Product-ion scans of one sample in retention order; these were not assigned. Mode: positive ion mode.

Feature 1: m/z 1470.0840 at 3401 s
++++, above 60% of base peak: 603.5862 744.5731. +++, 25-60%: 726.7125. ++, 5-25%: 363.3936 364.2820 966.9316. +, below 5%: 486.3992 505.4362 708.8339 725.2752 750.7584 751.7155 752.8792 762.9585 768.4893 1329.2443 1411.0376 1427.1224.

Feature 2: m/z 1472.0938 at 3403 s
++++, above 60% of base peak: 603.6769 604.6353. +++, 25-60%: 605.6115 726.7318 727.6105 728.6783 744.7454 745.5709 746.5785. ++, 5-25%: 363.2578 364.2959 365.3598 724.3724 751.6238 958.1244 967.9781 968.9785 1016.7532.

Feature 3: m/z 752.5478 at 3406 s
++++, above 60% of base peak: 365.3380 392.3741 393.3608 611.6420. +++, 25-60%: 360.3211 364.3403 366.3218 390.3409 394.3539 734.6585. ++, 5-25%: 359.3039 361.3154 363.3562 387.3386 388.3433 389.3594 391.3506 733.6556.

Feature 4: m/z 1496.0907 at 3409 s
++++, above 60% of base peak: 627.6037 628.6569 629.7591 735.6490 736.7408 748.6656 768.6115 769.6070 770.6816. +++, 25-60%: 603.7030 604.5787 726.5024 727.6411 734.6337 750.6458 760.7291 761.6554 762.7408.

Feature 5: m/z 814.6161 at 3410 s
++++, above 60% of base peak: 184.0192. ++, 5-25%: 184.9872 814.6169. +, below 5%: 185.9951 673.5721 755.6205 771.5572.

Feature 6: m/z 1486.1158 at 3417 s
++++, above 60% of base peak: 718.6570 768.6819 769.7097. +++, 25-60%: 627.6936 719.5978. ++, 5-25%: 577.6768 578.6016 628.6986 732.7802 733.5944 767.6957 782.6168 783.7925 884.7581 901.8502 951.8931 952.9592. +, below 5%: 740.8661.

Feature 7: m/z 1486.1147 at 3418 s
++++, above 60% of base peak: 718.6871 768.6827. ++, 5-25%: 577.7065 627.7489 732.7646 767.6523 782.7218 901.8491 951.6879. +, below 5%: 419.3326 719.7632 720.6243 740.6614 744.7279 748.3275 750.9487 892.7847 1427.2867.

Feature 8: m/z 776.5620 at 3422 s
++++, above 60% of base peak: 184.0298 390.3218. +++, 25-60%: 387.3163. ++, 5-25%: 184.9983 418.3696 758.7333. +, below 5%: 186.0281 359.3687 364.3699 392.4249 413.3720 416.3601 577.6561 591.5704 635.5372 652.6603 732.6675 733.6740.

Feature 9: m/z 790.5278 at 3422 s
++++, above 60% of base peak: 649.5175. +++, 25-60%: 164.0085 184.0735 605.5513. ++, 5-25%: 120.9662 185.0772 186.0779 341.3051 463.2224 627.5350 650.5226 747.4941. +, below 5%: 95.0854 145.9981 443.2539 628.5392 667.5278 790.5338.

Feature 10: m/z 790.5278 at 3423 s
++++, above 60% of base peak: 605.6677 649.6385 747.5918. ++, 5-25%: 184.0634 667.6623 731.6183. +, below 5%: 185.0525 186.0245 506.4031 591.6410 627.6748.

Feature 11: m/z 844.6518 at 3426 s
++++, above 60% of base peak: 184.0733. ++, 5-25%: 310.0038 659.5968 661.5414. +, below 5%: 95.0854 97.1010 123.1159 124.9998 146.9820 185.0766 308.0082 339.2910 352.2864 462.3336 633.5860 703.5639 748.4575 785.5342.

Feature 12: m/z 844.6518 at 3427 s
++++, above 60% of base peak: 659.6211. ++, 5-25%: 184.0352 462.4566 703.6252 785.6038 786.6015. +, below 5%: 309.9466 463.4683 464.4271 604.3456 633.7243 645.7091 657.9006 661.5516 690.7687 784.7162 801.6693 826.7405.

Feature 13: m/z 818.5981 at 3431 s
++++, above 60% of base peak: 183.9804 759.5853. ++, 5-25%: 550.3796 633.6586 676.5948 677.6086 758.6138 774.5992 775.5690. +, below 5%: 508.4130 635.6040 675.6013 760.7590.

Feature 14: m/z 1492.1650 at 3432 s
++++, above 60% of base peak: 718.6674 774.7092. ++, 5-25%: 732.6937 744.7213 748.6993 788.7012 957.7198 1433.1824. +, below 5%: 478.3929 745.7552 746.7062 747.7257 758.6853 760.7996 803.7389 859.8047 901.7317.

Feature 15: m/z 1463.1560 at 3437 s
++++, above 60% of base peak: 720.7068 744.7163. ++, 5-25%: 718.7161 719.7775 734.7190 745.7054 746.6904 758.7031 927.7183 1405.1642. +, below 5%: 732.7458 733.7596 759.6965 760.7296 903.7460.

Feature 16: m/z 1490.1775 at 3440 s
++++, above 60% of base peak: 744.6822 745.6652 746.6420. ++, 5-25%: 758.6594 759.6477 760.6550 928.7142 929.7112 1431.1376. +, below 5%: 504.4099 720.7327 770.6672 830.7842 927.7349.

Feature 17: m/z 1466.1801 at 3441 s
++++, above 60% of base peak: 720.7007 721.6936 745.6826 746.6772. +++, 25-60%: 722.6844 744.6830. ++, 5-25%: 719.9387 734.6572 735.7120 736.7096 758.6649 759.7025 760.7821 903.6620 928.7711 929.7289 1407.2003. +, below 5%: 904.8035.

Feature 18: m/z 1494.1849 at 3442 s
++++, above 60% of base peak: 720.7222 774.7213. ++, 5-25%: 719.8889 734.7408 775.7223 788.7311 957.7354 1435.2026. +, below 5%: 718.7626 721.3821 745.7645 746.7630 747.7174 748.7339 749.7113 776.7473 789.7233 903.8513.

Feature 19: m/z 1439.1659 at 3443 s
++++, above 60% of base peak: 720.7456. ++, 5-25%: 718.6790 719.9637 721.6807 734.7437 903.7827. +, below 5%: 722.6811 732.7540 733.7397 735.7299 805.8180 901.7571 902.9121 904.8048 1380.2158 1381.2081.

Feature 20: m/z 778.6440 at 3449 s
++++, above 60% of base peak: 184.0734. +++, 25-60%: 185.0771 186.0778. ++, 5-25%: 187.0810 389.3047 490.3641 637.5122. +, below 5%: 95.0855 104.1072 120.9655 125.0000 146.9819 164.0083 371.9792 462.3358 464.3455 615.5294 719.4984.

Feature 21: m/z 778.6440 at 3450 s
++++, above 60% of base peak: 390.2832 637.5969. +++, 25-60%: 389.3265. ++, 5-25%: 183.9873 387.3149 391.2717 392.2891 393.3056 394.3493 416.2903 593.6055 735.5814 760.5973. +, below 5%: 386.2964 388.3284 490.4976 579.5891 719.5397.

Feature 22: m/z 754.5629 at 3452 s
++++, above 60% of base peak: 364.3119 365.3219. +++, 25-60%: 366.3196 390.3593 391.3593 711.5954 736.6593. ++, 5-25%: 389.3427 613.6509 695.6912 735.6463. +, below 5%: 163.9393 266.2762 267.2834 392.2656 631.6530 695.0525.

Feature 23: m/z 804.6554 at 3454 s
++++, above 60% of base peak: 184.0733. +++, 25-60%: 605.5505. ++, 5-25%: 146.9819 185.0770 186.0776 627.5311 649.5164 663.5267. +, below 5%: 95.0852 97.1008 109.1014 120.9661 121.1008 125.0000 164.0080 187.0809 341.3040 745.5092.

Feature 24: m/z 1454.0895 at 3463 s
++++, above 60% of base peak: 752.5585 753.5573. +++, 25-60%: 364.2137 702.5618 703.5641. ++, 5-25%: 365.2302 389.3077 390.2737 561.5270 611.5546 612.5802 924.7539 925.8024 974.8208 975.9205. +, below 5%: 734.6874 735.5991 754.1661.

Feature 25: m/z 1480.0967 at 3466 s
++++, above 60% of base peak: 720.6855 734.6127 746.6497. +++, 25-60%: 747.6422 748.7162 760.6670. ++, 5-25%: 392.3645 703.6528 719.4801 732.7226 733.6766 762.7755 774.7218 776.5121 777.6516 778.6110 917.6235 1421.1599.

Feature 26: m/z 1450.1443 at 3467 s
++++, above 60% of base peak: 746.7205 747.7350 748.6833. +, below 5%: 364.3447 385.3345 605.7781 606.8082 607.8549 702.6512 718.6688 724.7500 732.7188 745.6626 749.3213 924.9161 929.7737 930.8760 971.0221.

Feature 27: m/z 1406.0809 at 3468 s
++++, above 60% of base peak: 702.6637 703.6179. +++, 25-60%: 364.2697 365.2555 704.5934 925.8684 926.8362. ++, 5-25%: 339.2632 340.2813 366.3480 561.5526 562.5721 563.5763 685.7118 701.9885 924.9736. +, below 5%: 341.3188 390.2275.

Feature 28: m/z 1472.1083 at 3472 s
++++, above 60% of base peak: 629.7065 770.6007. ++, 5-25%: 364.2901 702.6960 747.5939 768.7518 849.3835 992.9094 1411.0295. +, below 5%: 339.3242 571.3225 723.7385 852.5474 909.6305 911.6567 1050.9609 1278.0540 1454.0730.

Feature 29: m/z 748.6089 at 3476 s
++++, above 60% of base peak: 184.0734. ++, 5-25%: 185.0770 186.0778. +, below 5%: 124.9999.

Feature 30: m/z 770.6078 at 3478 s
++++, above 60% of base peak: 629.6259. +++, 25-60%: 184.0278 710.6166. ++, 5-25%: 711.5889. +, below 5%: 504.4152 709.6777.

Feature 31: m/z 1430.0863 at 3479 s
++++, above 60% of base peak: 339.2896. +++, 25-60%: 340.2929. ++, 5-25%: 95.0853 364.2611 390.2766. +, below 5%: 97.1010 109.1013 121.1015 135.1165 149.1326 265.2531 266.2847 279.2691 292.2969 311.2550 391.2826 561.5245 1073.4269.

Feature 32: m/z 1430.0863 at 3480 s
++++, above 60% of base peak: 702.5648 728.5552 729.5910. +++, 25-60%: 339.2802 364.2645 390.2508 703.5731 950.8220 951.8230. ++, 5-25%: 340.2658 365.1965 391.2699 561.5663 562.5431 587.5317 588.5514. +, below 5%: 462.2939 710.6165.

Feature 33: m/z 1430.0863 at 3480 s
++++, above 60% of base peak: 728.5684. +++, 25-60%: 390.2788 702.5746 950.8092. ++, 5-25%: 339.2817 364.2623 561.5769 587.6062. +, below 5%: 392.3868 462.3260 684.6278 710.6218 726.8368 729.2225 978.9689.

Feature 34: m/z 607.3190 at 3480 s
++++, above 60% of base peak: 607.3216. ++, 5-25%: 279.1144 280.1178 281.1203. +, below 5%: 223.0519 224.0554 241.0624 242.0656 297.1250 298.1285 335.1772 336.1804 344.0894 354.1906 494.1945 495.1959 550.2559 551.2597.

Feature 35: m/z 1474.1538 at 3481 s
++++, above 60% of base peak: 772.5864. +++, 25-60%: 746.6301 771.5945. ++, 5-25%: 605.9412 629.7482 630.7324 631.7615 703.8403 745.3513 770.4816 895.6206 897.9097 911.8444 994.9141 1022.8406 1291.0323 1456.3827. +, below 5%: 1141.0111.

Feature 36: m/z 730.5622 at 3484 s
++++, above 60% of base peak: 340.2929. +++, 25-60%: 184.0732 339.2898 341.2956. ++, 5-25%: 390.2762 391.2808 392.2840. +, below 5%: 95.0852 118.8920 222.8190 236.1472 264.2559 266.2520 280.7700 293.3030 397.0986 506.3658 691.5614.

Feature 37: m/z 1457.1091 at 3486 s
++++, above 60% of base peak: 339.2893. +++, 25-60%: 340.2926. ++, 5-25%: 95.0854 292.2996 390.2765. +, below 5%: 97.1015 109.1009 121.1011 184.0728 243.8072 265.2538 391.2767 427.2563 432.2943 738.6843 940.5322 1163.2472 1405.1699.

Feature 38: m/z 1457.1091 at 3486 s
++++, above 60% of base peak: 728.5969 729.5754. +++, 25-60%: 390.2502 977.8235. ++, 5-25%: 339.2482 391.2703 587.5339 588.5571 754.6038 755.5874 976.8829. +, below 5%: 340.2555 613.6105 614.6028 710.6282 711.6078 752.6486 753.6075.

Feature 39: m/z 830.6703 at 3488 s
++++, above 60% of base peak: 631.6995 645.6592 771.6238. +++, 25-60%: 183.9855 689.7788 772.7325 812.8552. ++, 5-25%: 630.7712 632.6881 647.6432 770.8221 773.9127 787.5583 803.3146 813.7201. +, below 5%: 707.6206 788.3827 795.8561.

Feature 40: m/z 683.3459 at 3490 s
++++, above 60% of base peak: 309.2713 666.2408. +++, 25-60%: 339.9800. ++, 5-25%: 291.2573 442.2544 537.5642 559.5958 562.5773 563.5844 584.5714 585.5872 664.9823. +, below 5%: 195.1845 308.2565 441.2898 443.3234 663.3110 664.1328.

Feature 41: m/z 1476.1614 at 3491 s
++++, above 60% of base peak: 732.8121 744.7219. +++, 25-60%: 730.6895 746.7150 748.6588 772.8392 773.7400 774.7147 996.8649. ++, 5-25%: 524.2734 704.7593 716.7310 742.9569 750.3779 758.7949 771.7910 887.3870 956.7202.

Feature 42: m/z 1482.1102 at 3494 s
++++, above 60% of base peak: 720.6499 762.6588. +++, 25-60%: 734.6740. ++, 5-25%: 718.6606 719.7357 735.6352 736.7481 746.6279 747.6412 748.7081 753.7333 761.6544 763.6704 776.6167 903.5305 945.6979 1423.2665. +, below 5%: 764.6946.

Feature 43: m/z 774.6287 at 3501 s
++++, above 60% of base peak: 731.5571. +++, 25-60%: 183.9801. ++, 5-25%: 184.9844 414.2986 633.6065 651.6050. +, below 5%: 186.0051 463.2458 481.2895 611.5953.

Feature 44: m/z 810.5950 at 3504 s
++++, above 60% of base peak: 146.9819 627.5326. +++, 25-60%: 184.0734 605.5513. ++, 5-25%: 606.5541 628.5361 751.5252 752.5292 810.5986. +, below 5%: 95.0854 124.9999 147.9855 185.0772 265.2527 467.2541 469.2690 504.3459 506.3613.

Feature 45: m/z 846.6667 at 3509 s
++++, above 60% of base peak: 184.0734. ++, 5-25%: 283.2631 309.2794. +, below 5%: 124.9995 146.9821 641.5821 661.6028 663.5658 787.5529.

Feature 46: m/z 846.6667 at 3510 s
++++, above 60% of base peak: 788.6735. +++, 25-60%: 661.6823 787.6188. ++, 5-25%: 183.9567 283.2353 309.3273 705.6796 786.7553. +, below 5%: 552.5076 564.2690 659.7861 660.8358 663.6972 723.4828 803.6007 828.6907.

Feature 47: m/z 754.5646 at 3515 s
++++, above 60% of base peak: 613.6523. +++, 25-60%: 392.3727 393.3704. ++, 5-25%: 361.3540 362.3518 363.3301 390.3359 394.3533 736.6798. +, below 5%: 365.4389 416.3597 418.3703 629.7128 695.5862 735.6693.

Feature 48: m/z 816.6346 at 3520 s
++++, above 60% of base peak: 183.9776. +++, 25-60%: 184.9947. ++, 5-25%: 185.9994 757.6855 773.5428 816.6301. +, below 5%: 369.2365 505.4919 506.4794 551.5779 675.5939 693.5399.

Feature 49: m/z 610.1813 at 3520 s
++++, above 60% of base peak: 355.0708. +++, 25-60%: 221.0850 281.0521 285.0104. ++, 5-25%: 147.0661 149.0453 239.0957 266.9998 299.0624 344.9778 356.0711 400.9856 415.0381 418.9962. +, below 5%: 222.0856 282.0525 286.0105 401.9863.

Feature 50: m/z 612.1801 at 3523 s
++++, above 60% of base peak: 355.0700 357.0679. +++, 25-60%: 221.0845 356.0707. ++, 5-25%: 149.0450 222.0851 223.0810 239.0952 266.9992 281.0513 283.0484 285.0099 286.0100 287.0070 299.0615 301.0589 402.9824 417.0349.

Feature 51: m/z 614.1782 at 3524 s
++++, above 60% of base peak: 357.0679. +++, 25-60%: 221.0845 223.0809 287.0071 356.0709 358.0682 359.0652. ++, 5-25%: 149.0450 222.0851 268.9962 281.0515 283.0486 285.0096 286.0100 301.0592 355.0700 402.9824 404.9804.

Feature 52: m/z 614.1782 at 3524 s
++++, above 60% of base peak: 357.1304 358.1139. +++, 25-60%: 356.1465 359.0949. ++, 5-25%: 283.0537 355.1447 373.1235 581.2120. +, below 5%: 221.0921 223.0774 269.1426 281.0812 282.0590 284.0820 374.1220 375.0888 580.1569 597.2198.

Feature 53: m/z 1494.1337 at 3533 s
++++, above 60% of base peak: 605.6787 606.6702 747.7247. +++, 25-60%: 607.6622 746.8544 748.6572. ++, 5-25%: 746.0919. +, below 5%: 706.6719 734.7588 760.6880 788.6691 1353.2749.

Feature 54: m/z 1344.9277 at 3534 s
++++, above 60% of base peak: 665.5602 683.4304 796.7006 810.9218 1199.8646 1204.0916 1255.8138 1284.2295 1284.9430 1300.7019 1327.8407 1335.7756. +++, 25-60%: 606.5957 682.6826 837.7234 946.3265 1060.6871 1229.1416.

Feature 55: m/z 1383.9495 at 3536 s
++++, above 60% of base peak: 1366.2430. +++, 25-60%: 810.6775 970.9843 1136.1029 1324.2346. ++, 5-25%: 605.6914 740.4999 785.8853 802.4001 1076.0107 1265.8558. +, below 5%: 789.7478.

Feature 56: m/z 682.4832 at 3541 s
++++, above 60% of base peak: 665.6613. +++, 25-60%: 297.3233 584.6970 664.9065. ++, 5-25%: 295.8094 397.4882 426.3703 442.3877 502.6656 537.6954 558.6172 562.6556 599.1878 622.6442 638.5839 639.4918 664.1140 666.6304.

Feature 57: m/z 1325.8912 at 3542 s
++++, above 60% of base peak: 663.5287. +++, 25-60%: 495.3421 607.4753. ++, 5-25%: 439.2562 551.3797. +, below 5%: 327.1426 383.2090 664.2577.

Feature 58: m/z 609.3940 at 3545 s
++++, above 60% of base peak: 497.2719 553.3350. +++, 25-60%: 496.2690. ++, 5-25%: 355.0697 440.2058 441.2092 495.2613 552.3329 609.3982. +, below 5%: 221.0848 267.1974 279.8484 330.9275 339.8650 387.2082 422.2883 465.0685 575.3328.

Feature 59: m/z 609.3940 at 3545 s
++++, above 60% of base peak: 355.1019. +++, 25-60%: 553.3877. ++, 5-25%: 371.2031 552.3725. +, below 5%: 221.0392 266.8778 281.0419 415.1395 496.2840 497.4034 577.1619 593.2579.

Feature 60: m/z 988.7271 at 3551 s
++++, above 60% of base peak: 970.9268. +++, 25-60%: 646.6110. ++, 5-25%: 352.2336 554.5649 599.5352 664.8012 788.6224 789.9702 808.8336 810.5533 811.6542 812.7349 908.0107 912.6822 928.7465 929.7872 970.3143 972.0493.

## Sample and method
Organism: Homo sapiens
Mass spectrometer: LTQ Orbitrap Velos
Run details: treatment: icMERS-CoV infection; material: Calu-3 2B4 cells; method: lipidomics, positive mode; time: 3 hours
Title: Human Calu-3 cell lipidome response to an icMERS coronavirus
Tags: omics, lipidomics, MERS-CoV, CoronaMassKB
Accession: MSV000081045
